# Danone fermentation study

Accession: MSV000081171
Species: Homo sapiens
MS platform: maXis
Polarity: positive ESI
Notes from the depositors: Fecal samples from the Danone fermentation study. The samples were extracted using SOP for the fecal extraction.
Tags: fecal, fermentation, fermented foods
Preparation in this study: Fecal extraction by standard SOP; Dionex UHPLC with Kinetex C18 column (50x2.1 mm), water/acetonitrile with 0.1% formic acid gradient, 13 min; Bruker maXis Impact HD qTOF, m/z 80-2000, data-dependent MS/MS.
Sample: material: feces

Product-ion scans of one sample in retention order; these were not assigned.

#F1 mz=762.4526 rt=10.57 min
mz,intensity
101.071,895
158.964,93
226.951,315
337.106,111
362.918,63
420.900,65
430.920,91
446.251,57
498.899,67
505.336,53
556.869,65
706.147,815
706.487,999
706.770,68
706.823,491
707.152,258
707.479,78
744.497,65
757.879,72
759.179,98
759.508,78
760.171,69

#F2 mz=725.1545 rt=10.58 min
mz,intensity
685.434,148
686.439,85
706.150,987
706.485,999
706.822,528
707.157,278
707.489,83
725.157,223

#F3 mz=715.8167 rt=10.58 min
mz,intensity
213.113,95
216.920,78
226.952,442
267.176,78
301.678,76
315.210,70
375.214,101
430.911,68
436.284,68
662.959,70
698.983,80
711.475,90
711.809,144
712.149,138
712.474,109
712.585,78
713.166,72
713.455,193
713.654,76
713.684,86
713.787,80
715.826,999

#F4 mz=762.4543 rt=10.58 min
mz,intensity
101.071,584
158.966,74
226.955,252
362.919,58
430.914,76
445.287,61
487.318,66
488.878,48
498.871,43
651.706,47
706.103,82
706.155,762
706.485,999
706.818,472
707.158,312
707.471,56
728.473,59
744.827,57
758.514,72
759.190,50
760.152,61
760.538,53

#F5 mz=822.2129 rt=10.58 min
mz,intensity
90.978,105
157.119,105
158.961,116
200.957,89
226.949,476
362.928,110
379.920,80
430.913,96
487.323,76
706.159,192
706.506,78
706.815,174
734.490,76
787.541,87
802.884,554
803.227,999
803.551,80
803.904,177
820.126,110
820.234,101
820.552,221
822.224,715

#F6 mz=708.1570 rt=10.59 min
mz,intensity
706.151,810
706.485,999

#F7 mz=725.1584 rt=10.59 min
mz,intensity
685.438,164
686.440,76
706.152,837
706.486,999
706.820,599
707.157,215
707.497,45
725.157,253

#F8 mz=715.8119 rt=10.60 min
mz,intensity
158.960,197
226.952,953
243.940,181
362.934,305
379.907,223
388.238,181
401.267,186
409.283,207
446.887,202
466.313,238
566.899,248
624.927,202
679.458,223
697.142,207
698.477,181
711.814,254
712.113,300
712.156,999
712.475,776
712.572,497
713.491,181
714.173,393

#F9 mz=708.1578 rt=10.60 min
mz,intensity
706.151,823
706.486,999

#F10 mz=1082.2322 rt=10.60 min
mz,intensity
158.965,83
216.913,53
226.950,91
362.934,44
401.223,51
430.916,74
707.157,46
812.857,44
1018.874,44
1046.697,44
1047.249,47
1047.734,999
1048.079,57
1048.232,929
1048.636,73
1048.732,696
1049.230,249
1049.733,84
1050.049,49
1050.258,72
1079.240,55
1082.237,120

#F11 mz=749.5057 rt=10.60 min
mz,intensity
226.950,233
227.953,70
331.200,62
503.319,87
659.470,61
706.145,935
706.487,999
706.740,59
706.821,512
707.161,325
707.493,104
709.376,113
710.345,74
724.829,429
725.165,470
725.495,297
725.837,365
726.174,74
746.781,75
747.255,78
747.493,190
749.506,822

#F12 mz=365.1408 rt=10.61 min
mz,intensity
90.976,142
158.963,103
226.951,240
227.960,14
363.242,10
365.136,999

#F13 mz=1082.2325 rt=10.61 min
mz,intensity
226.952,201
362.921,62
401.949,52
430.905,71
498.892,48
983.297,42
1047.730,721
1048.082,48
1048.230,999
1048.727,455
1049.233,276
1049.714,42
1050.234,64
1077.727,90
1078.277,75
1078.750,76

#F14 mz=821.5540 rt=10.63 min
mz,intensity
158.967,150
226.950,225
243.170,66
329.196,66
430.911,133
447.898,64
706.136,117
706.478,234
706.819,142
707.166,91
707.492,91
738.529,63
762.114,87
786.539,70
787.020,72
802.893,174
803.231,315
803.565,88
803.893,66
805.909,72
817.246,72
821.556,999

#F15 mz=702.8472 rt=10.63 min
mz,intensity
81.032,336
99.080,294
117.091,372
186.125,353
226.951,800
325.217,283
362.924,364
389.253,438
409.268,351
430.914,999
438.286,342
438.792,292
447.294,619
467.309,301
496.329,435
505.338,449
525.850,333
554.882,363
563.382,562
621.419,340
679.456,406
699.473,347

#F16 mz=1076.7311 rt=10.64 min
mz,intensity
90.975,57
216.962,54
226.951,569
227.954,81
362.928,175
430.909,272
566.886,93
706.173,62
706.842,72
770.841,77
838.835,53
861.945,54
906.820,70
1047.167,70
1047.727,906
1048.239,429
1048.738,462
1049.214,69
1052.693,73
1072.715,58
1073.767,68
1076.735,999

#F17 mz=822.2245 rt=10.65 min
mz,intensity
158.164,70
158.961,71
226.951,393
287.184,66
329.244,71
337.105,71
447.916,66
645.673,66
687.464,66
706.144,136
706.481,248
706.819,301
707.153,96
724.805,87
791.526,70
802.885,382
803.225,167
803.552,308
803.892,79
816.263,60
820.559,151
822.220,999

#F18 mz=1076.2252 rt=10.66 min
mz,intensity
132.055,35
158.965,80
200.949,41
226.921,53
226.950,340
294.942,34
337.104,42
430.914,102
604.399,38
634.877,35
770.838,56
800.967,34
880.923,31
1040.187,44
1047.226,38
1047.728,323
1048.232,436
1048.745,103
1049.221,35
1052.710,32
1053.242,38
1076.231,999

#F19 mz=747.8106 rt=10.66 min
mz,intensity
226.949,160
447.902,110
706.153,559
706.484,796
706.819,370
707.154,240
707.844,135
709.381,171
710.393,105
724.818,999
725.155,757
725.491,595
725.750,110
725.825,520
726.165,470
726.500,196
726.836,121
744.157,128
744.505,401
744.846,226
745.146,148
745.513,112

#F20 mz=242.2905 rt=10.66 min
mz,intensity
85.102,999
107.960,558
111.861,881
123.120,940
156.992,587
173.023,823
174.939,558
175.027,470

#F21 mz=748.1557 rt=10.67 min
mz,intensity
144.136,94
158.962,198
226.948,271
430.912,109
590.044,87
706.146,663
706.484,699
706.817,498
707.144,148
709.391,99
710.382,118
724.824,481
725.154,759
725.491,999
725.828,600
726.160,399
726.502,138
726.533,112
744.501,249
744.822,235
745.172,114
745.520,157

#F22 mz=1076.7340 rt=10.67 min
mz,intensity
158.966,38
162.999,44
226.950,275
227.955,38
362.923,69
430.907,99
498.908,38
634.876,40
770.843,58
1023.637,34
1047.611,32
1047.721,256
1048.235,413
1048.733,113
1049.258,79
1049.727,45
1052.716,34
1053.231,30
1054.222,34
1070.857,32
1074.240,33
1076.735,999

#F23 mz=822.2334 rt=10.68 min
mz,intensity
158.961,904
226.951,930
243.933,215
447.896,155
554.957,176
616.027,164
625.883,211
670.446,155
706.159,284
706.492,275
706.825,176
791.547,366
802.038,176
802.889,271
803.162,185
803.227,999
803.553,809
803.870,189
818.582,314
819.917,207
820.560,448
820.667,168

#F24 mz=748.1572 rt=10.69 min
mz,intensity
226.949,350
362.924,175
430.918,87
472.912,117
706.153,694
706.493,575
706.816,434
707.147,111
709.389,196
724.725,104
724.820,611
725.152,970
725.423,111
725.492,999
725.830,688
726.162,470
726.495,294
726.872,90
744.496,199
744.830,129
745.162,194
745.506,201

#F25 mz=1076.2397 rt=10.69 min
mz,intensity
158.964,52
226.951,205
337.107,21
362.928,80
430.915,125
566.907,36
634.882,35
725.479,38
770.845,30
771.241,24
906.839,25
920.760,31
921.579,23
988.933,23
1047.202,52
1047.729,158
1048.239,195
1048.740,88
1052.727,40
1053.736,26
1073.754,49
1076.235,999

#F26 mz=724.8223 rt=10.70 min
mz,intensity
226.953,28
685.437,177
686.448,64
706.154,498
706.488,557
706.823,219
707.160,98
707.494,32
723.161,42
724.823,999

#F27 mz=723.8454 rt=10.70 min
mz,intensity
158.968,52
226.953,100
325.222,52
329.195,63
467.313,59
685.440,465
686.443,237
705.808,75
706.155,999
706.492,760
706.823,356
707.168,55
709.807,53
710.490,57
720.485,50
721.479,97

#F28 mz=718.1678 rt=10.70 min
mz,intensity
117.090,44
226.951,114
362.922,43
430.915,78
447.900,63
505.343,49
714.489,47
715.485,634
715.726,41
715.818,999
716.155,671
716.301,46
716.490,309

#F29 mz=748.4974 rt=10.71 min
mz,intensity
226.953,242
337.102,70
430.911,59
474.935,68
706.150,119
706.490,227
706.820,164
707.145,67
709.385,70
724.828,477
725.157,728
725.380,49
725.503,812
725.752,46
725.837,999
726.170,684
726.511,223
726.836,111
744.500,74
744.856,154
745.167,72
746.513,49

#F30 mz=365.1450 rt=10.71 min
mz,intensity
90.976,980
105.033,71
158.964,784
159.967,93
162.999,113
226.951,999
297.337,61
329.916,48
363.193,68
363.245,71

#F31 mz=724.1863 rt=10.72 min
mz,intensity
226.948,79
447.292,57
554.418,55
685.438,499
686.434,166
706.156,999
706.488,808
706.815,314
707.153,156
710.170,72
721.507,123
722.488,54
724.177,89

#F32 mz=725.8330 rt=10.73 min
mz,intensity
87.047,10
226.949,12
244.169,10
496.329,10
503.314,7
685.441,79
686.442,32
687.441,7
705.467,7
706.152,160
706.488,165
706.819,94
707.155,47
707.499,11
723.175,14
723.501,20
723.840,23
723.998,15
724.175,22
724.252,14
725.833,999

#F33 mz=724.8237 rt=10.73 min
mz,intensity
226.951,27
305.876,34
331.215,26
503.313,25
561.368,24
621.420,28
685.440,223
686.449,64
706.153,294
706.487,309
706.820,229
707.160,59
721.475,25
723.177,38
724.822,999

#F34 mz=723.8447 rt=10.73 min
mz,intensity
158.963,90
226.951,120
447.292,116
679.454,95
685.436,999
686.445,236
705.466,93
706.147,572
706.490,802
706.821,339
720.971,141
721.504,147
722.063,93
722.300,100
723.846,151

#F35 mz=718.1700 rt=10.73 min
mz,intensity
117.093,99
158.966,96
226.950,257
271.160,40
302.202,41
380.239,55
389.248,47
430.908,46
438.283,58
445.278,43
447.290,52
447.902,49
496.327,44
496.848,43
554.386,49
583.891,49
714.816,54
715.489,708
715.608,41
715.819,999
716.150,445
716.484,271

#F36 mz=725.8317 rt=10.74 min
mz,intensity
87.044,6
226.954,11
247.833,8
325.218,10
685.435,54
686.434,22
687.443,6
706.149,92
706.486,110
706.821,62
707.160,29
723.169,6
723.509,22
723.844,12
724.012,12
724.179,18
724.240,14
725.832,999

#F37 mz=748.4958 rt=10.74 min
mz,intensity
226.950,73
706.154,111
706.482,74
709.381,69
710.378,56
724.813,340
725.161,259
725.495,999
725.831,779
726.166,530
726.496,188
726.831,145
727.526,61
744.842,40
745.184,47
745.849,44
748.495,64

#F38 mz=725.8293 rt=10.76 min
mz,intensity
215.145,9
226.949,8
685.435,47
686.431,21
706.147,60
706.486,67
706.820,24
707.149,19
707.484,6
718.506,6
723.500,9
723.836,19
723.993,7
724.171,25
724.249,9
725.830,999

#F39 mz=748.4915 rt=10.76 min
mz,intensity
158.965,71
226.950,76
706.158,43
706.480,52
724.821,247
725.149,277
725.498,999
725.706,68
725.831,952
726.166,729
726.394,54
726.502,264
726.833,124
727.162,58
745.158,70
745.492,56

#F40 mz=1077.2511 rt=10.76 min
mz,intensity
226.949,115
265.959,19
294.938,19
337.109,17
362.923,25
430.919,33
679.454,16
770.851,25
795.545,14
838.831,27
1029.726,15
1047.724,38
1048.193,17
1048.234,37
1048.723,18
1068.678,16
1073.755,30
1074.272,37
1074.765,43
1075.281,21
1075.727,345
1077.246,999

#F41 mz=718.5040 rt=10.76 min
mz,intensity
101.094,106
158.965,101
175.133,151
226.952,328
243.940,111
287.194,98
371.239,106
438.287,157
447.291,134
447.901,194
467.307,141
467.810,124
505.339,97
525.357,166
641.437,120
679.462,114
715.486,717
715.814,999
716.151,843
716.412,106
716.475,312
716.816,153

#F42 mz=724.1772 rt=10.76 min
mz,intensity
117.091,231
226.949,187
389.255,136
445.276,145
679.458,259
685.433,999
686.439,357
706.149,534
706.486,751
706.821,237
707.499,149
720.575,145
721.483,193
721.626,139
724.172,254

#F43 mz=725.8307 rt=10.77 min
mz,intensity
226.951,6
325.219,6
496.330,5
679.460,5
685.434,32
686.441,18
706.147,36
706.482,32
706.810,18
707.148,6
707.473,6
719.495,5
723.842,9
723.995,7
724.173,9
724.253,8
725.831,999

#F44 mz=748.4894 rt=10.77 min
mz,intensity
226.950,102
724.817,136
725.151,130
725.497,747
725.764,51
725.831,999
726.165,603
726.499,231
726.832,109
744.498,69

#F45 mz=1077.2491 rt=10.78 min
mz,intensity
158.965,12
226.950,93
362.926,31
430.906,24
431.915,17
447.292,11
1024.729,14
1046.720,14
1047.181,14
1047.719,14
1048.238,16
1048.737,33
1052.719,11
1074.035,11
1074.157,11
1074.255,21
1074.315,11
1074.763,15
1075.278,13
1075.450,12
1075.727,253
1077.247,999

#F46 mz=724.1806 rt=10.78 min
mz,intensity
313.202,289
409.276,162
447.297,260
619.417,229
685.433,999
686.431,506
706.150,438
706.490,438
706.823,227
709.480,188
724.174,352

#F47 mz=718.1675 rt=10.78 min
mz,intensity
157.118,104
158.966,104
226.950,304
233.176,94
362.924,115
363.915,101
380.745,111
389.248,160
409.270,149
438.290,144
447.291,225
466.801,95
467.309,151
497.336,97
525.350,107
554.374,101
621.426,89
690.468,89
715.484,696
715.820,999
716.150,331
716.479,145

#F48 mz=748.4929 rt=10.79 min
mz,intensity
226.949,55
724.818,112
725.154,87
725.496,999
725.831,898
726.165,699
726.500,310
726.834,93
727.173,43
745.166,42

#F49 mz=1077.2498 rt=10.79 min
mz,intensity
158.964,27
226.951,60
227.949,11
362.927,47
390.273,11
430.913,44
431.924,15
447.286,10
566.886,12
702.870,10
906.818,13
1047.714,17
1048.244,21
1052.727,32
1053.724,17
1073.760,11
1074.256,15
1074.534,13
1074.771,16
1075.277,17
1075.728,199
1077.249,999

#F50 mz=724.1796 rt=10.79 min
mz,intensity
186.122,114
389.249,173
409.765,119
445.279,114
447.292,127
505.329,111
677.448,115
685.438,999
686.436,420
706.152,334
706.487,193
722.495,151

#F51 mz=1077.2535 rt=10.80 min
mz,intensity
158.962,8
226.949,53
294.936,7
362.928,15
430.914,23
498.897,13
787.738,8
838.822,8
906.838,11
938.060,7
1026.217,7
1047.731,11
1048.228,8
1052.714,9
1054.221,8
1068.700,9
1074.250,8
1074.755,19
1074.782,18
1074.848,8
1075.733,92
1077.253,999

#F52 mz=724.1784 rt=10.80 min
mz,intensity
271.150,222
325.220,233
389.251,235
438.800,193
447.294,199
505.331,251
563.373,243
583.397,268
679.461,228
685.434,999
686.434,382
706.147,361
706.476,401
720.475,322
721.500,226
724.177,590

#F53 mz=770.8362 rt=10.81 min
mz,intensity
158.963,117
226.951,999
362.928,232
430.917,188
498.900,149
566.891,245
634.875,50
706.637,95
725.495,260
725.690,48
725.826,290
726.162,185
726.504,154
726.829,71
744.491,49
744.853,52
745.166,48
768.509,97
768.781,58
768.855,231
769.182,145
769.286,82

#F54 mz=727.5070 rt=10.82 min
mz,intensity
725.152,41
725.498,784
725.832,999

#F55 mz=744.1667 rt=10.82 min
mz,intensity
226.951,109
725.496,822
725.833,999
726.167,536
726.503,199
726.831,59
741.490,45
744.163,87

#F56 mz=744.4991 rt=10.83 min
mz,intensity
226.953,55
724.820,49
725.147,46
725.495,942
725.833,999
726.166,668
726.497,262
726.828,83
744.509,144

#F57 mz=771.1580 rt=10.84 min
mz,intensity
158.964,300
226.950,999
298.963,53
362.926,182
430.918,186
431.915,64
498.897,138
500.905,59
566.880,128
634.886,58
706.622,100
725.495,355
725.838,318
726.167,190
726.505,105
726.847,69
744.496,64
745.168,56
768.199,58
768.855,239
769.194,225
769.514,270

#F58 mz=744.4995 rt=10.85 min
mz,intensity
226.952,59
725.496,926
725.832,999
726.167,674
726.500,219
726.841,105
744.502,161

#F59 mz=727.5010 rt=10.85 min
mz,intensity
725.498,788
725.832,999

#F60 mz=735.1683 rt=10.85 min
mz,intensity
90.977,139
115.077,103
158.963,260
189.152,59
226.951,675
294.937,117
362.925,157
421.234,97
430.911,259
583.409,67
597.456,67
598.930,62
690.441,97
704.966,65
710.959,67
715.817,114
731.495,94
731.910,67
732.708,89
733.009,86
733.519,151
735.161,999

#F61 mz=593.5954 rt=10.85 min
mz,intensity
226.951,97
249.160,102
252.880,137
256.961,228
283.261,83
310.257,122
310.309,999
311.277,71
311.308,492
320.969,74
327.335,102
333.147,77
338.344,83
340.348,80
458.116,108
480.852,71
550.021,88
590.086,97
590.355,145
590.409,140
591.358,114
593.590,603

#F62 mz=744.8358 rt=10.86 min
mz,intensity
226.952,44
725.498,919
725.831,999
726.166,681
726.503,294
726.832,82
744.838,160

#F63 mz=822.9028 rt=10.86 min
mz,intensity
158.965,71
226.950,444
227.957,69
430.908,124
498.895,68
616.596,103
719.639,66
725.459,99
726.505,74
735.255,59
755.528,65
785.523,134
787.023,94
802.853,60
803.558,62
803.899,74
808.337,57
817.570,59
820.539,63
820.923,88
821.041,88
822.908,999
